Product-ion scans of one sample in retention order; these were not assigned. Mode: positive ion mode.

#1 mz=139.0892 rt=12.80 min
5–20 %	121.0776	115.9639	99.0887
> 20 %	139.0923	119.9555	117.9772	116.9745

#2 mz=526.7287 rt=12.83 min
5–20 %	523.5892	487.0778	484.7040	479.4957	472.7160	463.9616	401.9186	308.9643	307.8993	261.0102	210.9169	209.9161	190.0401	184.8829	182.0831	80.9480
> 20 %	208.9172	190.9022

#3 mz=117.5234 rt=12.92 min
> 20 %	112.9550	94.9440	93.9533	76.9295

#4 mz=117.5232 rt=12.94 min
> 20 %	113.8569	94.9417	85.0401

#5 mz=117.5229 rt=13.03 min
5–20 %	117.9797
> 20 %	117.9595	117.0745	116.9710

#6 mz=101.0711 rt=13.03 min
5–20 %	98.0068
> 20 %	101.0716

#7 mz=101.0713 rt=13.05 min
5–20 %	98.0096
> 20 %	101.0708

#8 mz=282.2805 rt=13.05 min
5–20 %	259.9046	258.0181	256.9158	244.0525	243.8818	240.2535	238.8556	222.1130	170.9715	157.8122	140.0680	137.1082	96.0854	83.0838
> 20 %	282.2825	279.9043	228.8975	80.9454

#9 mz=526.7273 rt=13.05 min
5–20 %	524.6078	524.3284	507.3401	500.9984	447.7066	423.9091	402.7542	362.7711	284.8089	279.8517	208.9161	206.9398	203.0556	188.9100	184.8911	124.0417
> 20 %	191.9067	190.9010

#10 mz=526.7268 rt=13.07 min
≤ 5 %	320.8418	191.8885
5–20 %	523.5999	467.6769	450.7254	362.9758	352.8047	341.9724	304.7809	270.8783	209.9128	191.9095	184.8866	180.8715	135.1160	118.9677
> 20 %	208.9124	190.9013

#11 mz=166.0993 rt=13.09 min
5–20 %	149.0845	148.0823	125.0818	123.0855	83.0581
> 20 %	166.1000	124.0875

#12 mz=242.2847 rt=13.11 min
≤ 5 %	198.9517	193.1905
5–20 %	233.8996	228.1245	227.1429	226.8947	201.1387	189.1077	132.9961	85.1018
> 20 %	242.2867

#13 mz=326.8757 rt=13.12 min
5–20 %	304.9720	289.1777	286.9059	285.1234	271.0940	262.8941	261.1460	107.9733	102.0505	90.9751
> 20 %	297.1141	279.9053	263.8935	261.8958	243.8851	235.8953	233.9042	158.9634

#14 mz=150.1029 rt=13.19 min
5–20 %	127.0472	124.0869	122.0824	118.9684	111.0753	110.0758	110.0565
> 20 %	150.1008	134.0726	133.0769

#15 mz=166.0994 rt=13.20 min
5–20 %	149.0598	148.0862	133.0857	126.0903	126.0640	125.1172	125.0826	95.0519
> 20 %	166.0992	124.0849

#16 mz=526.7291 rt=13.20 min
5–20 %	524.3350	523.5922	471.3076	397.0178	385.8350	358.9175	227.9265	223.0899	209.9154	208.9202	205.0898	190.8764	184.8914	163.0889	162.9087	158.9664	123.0587
> 20 %	190.9024

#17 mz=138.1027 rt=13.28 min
5–20 %	119.9565	115.9694	97.0758	81.0674
> 20 %	138.1001

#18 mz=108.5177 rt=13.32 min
> 20 %	108.5164	108.0828	107.9701

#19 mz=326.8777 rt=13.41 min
5–20 %	284.9057	270.1407	256.1042	238.8687
> 20 %	297.1039	279.9046	261.8946	251.9124	233.9007	230.8879	228.0946	217.8873	210.8869	201.0790	192.8712	158.9640	118.9608	90.9774

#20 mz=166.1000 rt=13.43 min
5–20 %	148.0435	127.1235	126.1207	109.0558	108.0461	107.0567	95.0436	84.0566	83.0562
> 20 %	166.1007	148.0815	125.0803	124.0880

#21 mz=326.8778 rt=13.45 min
5–20 %	325.1469	269.9335	263.8376	262.9024	256.9696	253.9097	252.9078	228.8984
> 20 %	297.1143	285.1184	279.9022	261.8965	243.8807	235.8937	233.9045	158.9626	118.9697	90.9786

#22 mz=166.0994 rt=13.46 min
5–20 %	149.0873	148.0838	147.0956	127.0914	126.0794	125.0826	121.9721	107.9658	105.0451	98.0693	95.0272	83.0629
> 20 %	166.1009	124.0869

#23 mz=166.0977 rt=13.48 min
≤ 5 %	139.0882
5–20 %	149.0741	148.0862	147.0906	87.1096
> 20 %	166.0991	125.0840	124.0855

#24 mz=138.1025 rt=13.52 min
5–20 %	135.9743	121.0382	116.9728	81.0324
> 20 %	138.1044

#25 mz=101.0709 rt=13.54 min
> 20 %	101.0716	98.0088

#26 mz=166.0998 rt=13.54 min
≤ 5 %	138.1327	126.0776	80.9464
5–20 %	151.0596	148.0511	147.9566	147.0951	137.1066	136.0977	127.0807	126.1166	125.0855	125.0310	85.0750	84.0440	83.0617
> 20 %	166.0995	124.0849

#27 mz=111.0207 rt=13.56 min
≤ 5 %	99.9121
5–20 %	108.0130	102.9557	101.0081	96.8971	91.0148	89.0758	89.0015	78.9984
> 20 %	109.0191	106.0158	100.0136	98.0070	97.0104	88.0049

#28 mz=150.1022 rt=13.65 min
5–20 %	124.0822	123.0724	107.0716	90.9747
> 20 %	150.0990	80.9459

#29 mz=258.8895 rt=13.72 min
5–20 %	257.1834	248.0230	243.0755	231.0895	229.0424	220.8740	190.9031	190.0553	189.0553	185.0978	174.1023
> 20 %	90.9760

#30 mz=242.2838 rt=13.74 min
≤ 5 %	226.9080	211.8804	179.9744	162.9004	159.0889	136.0886	133.9798	106.9524	74.9385
5–20 %	213.8946	202.9052	201.1123	200.1167	199.2290	184.0873	126.9339	90.9788
> 20 %	242.2878

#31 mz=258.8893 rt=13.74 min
5–20 %	243.0680	240.0733	227.9201	214.1207	208.9125	205.0524	190.9072	185.1096	176.1217	175.0433	171.0801	161.1108	111.1158
> 20 %	257.2692	257.1048	233.9007	159.0876	90.9769

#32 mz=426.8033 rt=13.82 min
5–20 %	421.7838	416.7391	381.2026	357.1537	354.3539	308.9710	260.0776	259.8885	258.8877	258.8676	242.8422	190.9012	171.0221	169.0050	167.0571	158.9610	89.0337
> 20 %	90.9768

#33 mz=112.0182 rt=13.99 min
≤ 5 %	99.9084
5–20 %	109.0186	108.0120	107.0129	99.9803	98.0372	97.9877	97.0964	89.0023	88.0047
> 20 %	106.0158	98.0073	97.0099

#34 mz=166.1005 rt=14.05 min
5–20 %	151.0565	150.0909	149.0840	143.9959	126.1006	126.0767	125.8960	125.0675	124.0418	84.0415	80.9468
> 20 %	166.1004	148.0878	125.0865	124.0860	83.0606

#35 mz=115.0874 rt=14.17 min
5–20 %	74.9382
> 20 %	115.0865

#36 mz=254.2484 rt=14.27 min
5–20 %	252.2169	218.2008	214.9128	214.1042	195.9789	186.8785	184.8879	180.9764	135.1133	120.9853	98.0974	90.9761	83.0818	80.9406
> 20 %	254.2501

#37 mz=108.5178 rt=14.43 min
> 20 %	100.6662	98.9493

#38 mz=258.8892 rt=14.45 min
≤ 5 %	108.9874
5–20 %	257.1142	244.0710	230.1253	230.0459	229.0524	217.0928	216.0380	211.1015	198.1318	193.1099	190.8983	190.0934	189.0551	177.0921	116.0498	107.9661
> 20 %	90.9771

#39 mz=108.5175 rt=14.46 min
> 20 %	108.5184	86.5075

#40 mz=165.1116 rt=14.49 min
≤ 5 %	148.0811
5–20 %	149.0884	149.0540	148.0511	147.0916	145.0539	125.0823	125.0340	119.9762	107.0587	83.0602
> 20 %	165.1131	124.0892	123.0909

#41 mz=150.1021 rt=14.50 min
≤ 5 %	133.0754	121.0800	116.9739
5–20 %	137.0836	134.0738	121.0674
> 20 %	150.1041	80.9482

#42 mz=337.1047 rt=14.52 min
≤ 5 %	335.2068	319.2777	296.3284	270.8712	269.9954	254.2487	226.1471
5–20 %	335.0910	284.2319	277.9160	256.1406	187.1213	183.0009	82.9442
> 20 %	337.1052

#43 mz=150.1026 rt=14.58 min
5–20 %	132.0758	124.9681	111.0648	110.0817	80.9487
> 20 %	150.1041	109.0754

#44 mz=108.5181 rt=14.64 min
> 20 %	106.0187	98.9531	98.0114	97.0127	92.9472	88.0032

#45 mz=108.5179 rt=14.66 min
≤ 5 %	99.0215
5–20 %	107.0134	100.0111	99.9456	96.0106	89.0083	88.0067	87.0052
> 20 %	106.0157	98.0138	97.0099

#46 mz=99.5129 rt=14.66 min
≤ 5 %	97.0704	87.0085	83.9968	78.9990	74.9389
5–20 %	89.0025
> 20 %	98.0079	97.0106	88.0047

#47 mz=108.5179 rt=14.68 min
5–20 %	105.9648	105.0105	102.9470	100.0163	97.9532	97.0098	95.9823	95.0296	95.0119	89.0037	88.0061	78.0003
> 20 %	106.0162	98.0133	96.0098	87.0050

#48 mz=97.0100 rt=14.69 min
> 20 %	87.0833	86.9999	81.9374

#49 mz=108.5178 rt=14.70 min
≤ 5 %	103.0086	99.9563	97.0929	94.8795	90.9481
5–20 %	106.0163	105.0151	94.0108	88.0077	87.0552	86.0075	85.0081	78.0018
> 20 %	98.0145	97.0105	96.0095	95.0103	87.0045

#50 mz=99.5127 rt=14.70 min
≤ 5 %	91.0087	90.9465
5–20 %	98.0080	90.9246	88.0246	78.9960	74.9383
> 20 %	97.0096	96.0106	88.0054	87.0041

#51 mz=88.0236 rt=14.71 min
> 20 %	86.0076	85.0046

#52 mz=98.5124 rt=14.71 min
≤ 5 %	96.0802	90.9341	87.9993	86.0024	83.0864	80.9356	78.9978
5–20 %	95.0119	90.9458	77.9996
> 20 %	97.0110	96.0099	87.0050

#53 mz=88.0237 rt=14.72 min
> 20 %	86.5054	86.0057	77.9986

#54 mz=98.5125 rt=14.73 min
≤ 5 %	90.9299	90.0003	89.9657	88.0068	87.0918	86.9185
5–20 %	86.0051
> 20 %	97.0090	96.0102	87.0046

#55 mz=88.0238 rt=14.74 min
5–20 %	78.8805
> 20 %	86.0051	78.0011

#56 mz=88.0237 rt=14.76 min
> 20 %	86.0069	85.0093

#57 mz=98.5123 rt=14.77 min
≤ 5 %	96.1161	95.9492	90.0103	86.0061
5–20 %	97.0103	95.0130	90.9478
> 20 %	96.0096	87.0048

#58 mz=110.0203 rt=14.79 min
≤ 5 %	108.0182	97.0094	95.0117	90.9470	86.0081
5–20 %	110.0198	105.0152	98.0145	77.9995
> 20 %	99.0134	96.0097	87.0048

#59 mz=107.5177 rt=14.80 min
5–20 %	105.0143	104.0395	99.0864	99.0140	94.9576	88.9380	88.9204	84.0105	77.0029
> 20 %	98.0145	97.9563	96.0134	95.0115	87.0044	86.0075

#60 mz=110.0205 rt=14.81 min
≤ 5 %	108.0188	99.9492	97.0107	95.0125	90.9478	86.0068
5–20 %	110.0205	105.0151	98.0145	77.9994
> 20 %	99.0138	96.0098	87.0047

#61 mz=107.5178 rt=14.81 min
5–20 %	104.0136	90.9084	85.0071	77.0040
> 20 %	98.0138	97.0093	96.0098	95.0115	87.0044	86.0059

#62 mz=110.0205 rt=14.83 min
≤ 5 %	108.0197	99.9481	95.0113	90.9475	86.0083	82.9960
5–20 %	110.0207	105.0145	98.0147	77.9993
> 20 %	99.0133	96.0098	87.0047

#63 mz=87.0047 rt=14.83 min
> 20 %	87.0036	84.9602	77.9991

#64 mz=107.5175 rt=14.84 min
5–20 %	105.0132	104.0192	97.9521	96.0114	78.9975
> 20 %	98.0145	95.0125	87.0051	86.0069

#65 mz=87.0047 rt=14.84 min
5–20 %	77.0009	76.9340
> 20 %	87.0044

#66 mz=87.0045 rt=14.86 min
5–20 %	77.9995
> 20 %	87.0049	82.0015	77.0041

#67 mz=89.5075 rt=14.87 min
≤ 5 %	86.0065	78.0001
> 20 %	87.0046

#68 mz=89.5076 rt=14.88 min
≤ 5 %	88.0067	86.0067
5–20 %	77.9996
> 20 %	87.0047

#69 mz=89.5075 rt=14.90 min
≤ 5 %	86.0070
5–20 %	77.9997
> 20 %	87.0048

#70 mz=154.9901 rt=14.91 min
5–20 %	151.9599	150.9655	149.9839	149.9629	148.9766	135.9449	133.9493	132.9773	126.9542	125.9659	122.9737	102.9704	98.0031	97.9327	87.9426
> 20 %	131.9751	113.9646	90.9488

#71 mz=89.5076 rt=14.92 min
≤ 5 %	82.9972	77.9991
5–20 %	86.0085
> 20 %	87.0046

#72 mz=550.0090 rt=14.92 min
5–20 %	539.0018	538.4974	536.9923	527.9985	525.9978	433.9501	357.9493	319.9292	247.9359	202.9628	185.9509	166.0252	151.9806	95.0080
> 20 %	527.4943	526.9930	133.9686	115.9604

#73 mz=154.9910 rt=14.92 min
5–20 %	153.0426	149.9880	144.9680	140.0069	138.9714	135.9450	133.9528	132.9771	131.8802	130.9626	130.9366	112.9592	100.9412
> 20 %	148.9763	131.9720	131.9554	113.9637	112.9800

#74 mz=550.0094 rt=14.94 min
≤ 5 %	545.9562	541.4949	541.0059	539.4771	538.9975	526.4849	131.9726	113.9675
5–20 %	537.0038	528.0042	525.9958	247.9338	184.9477	133.9703	115.9612
> 20 %	538.5045	527.4969	526.9932

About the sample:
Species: Citrus sinensis
MS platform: maXis 4G
Preparation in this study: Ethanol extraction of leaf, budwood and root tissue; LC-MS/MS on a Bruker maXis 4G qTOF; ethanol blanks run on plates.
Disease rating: 3.5
Strain: Hamlin scion
Material: Leaf
Extract: ethanol
Health: Sick
Genotype: rootstock Swingle
Setting: orchard grove
Project: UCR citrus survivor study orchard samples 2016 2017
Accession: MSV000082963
